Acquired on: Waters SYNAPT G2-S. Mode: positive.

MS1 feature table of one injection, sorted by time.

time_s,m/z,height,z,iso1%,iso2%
506,127.039,1.7e3,-,-,-
506,325.112,1.7e3,-,-,-
506,355.073,1.2e3,-,-,-
506,482.149,1.0e3,-,-,-
506,170.092,9.4e2,-,-,-
506,272.113,9.1e2,-,-,-
506,218.102,8.8e2,-,-,-
506,368.181,7.3e2,-,-,-
506,131.045,5.9e2,-,-,-
506,289.091,5.9e2,-,-,-
506,503.077,5.9e2,-,-,-
506,487.104,5.6e2,-,-,-
506,112.050,4.7e2,-,-,-
507,430.170,2.1e3,1,27,-
507,195.112,2.0e3,-,-,-
507,686.199,1.6e3,-,-,-
507,432.116,9.3e2,-,-,-
507,668.030,7.4e2,-,-,-
507,100.039,7.0e2,-,-,-
507,271.063,6.7e2,-,-,-
507,281.111,6.3e2,-,-,-
507,584.265,6.1e2,-,-,-
507,749.277,5.2e2,-,-,-
507,273.155,4.9e2,-,-,-
507,231.133,4.8e2,-,-,-
508,760.218,1.8e3,-,-,-
508,227.108,1.3e3,-,-,-
508,450.126,1.0e3,-,-,-
508,324.128,8.5e2,-,-,-
508,258.144,8.0e2,-,-,-
508,475.105,7.8e2,-,-,-
508,349.072,7.3e2,-,-,-
508,835.238,6.9e2,-,-,-
509,833.240,1.4e3,-,-,-
509,491.079,9.6e2,-,-,-
509,426.222,6.5e2,-,-,-
509,292.137,5.4e2,-,-,-
510,313.139,2.3e3,-,-,-
510,178.951,1.1e3,-,-,-
510,329.145,1.0e3,-,-,-
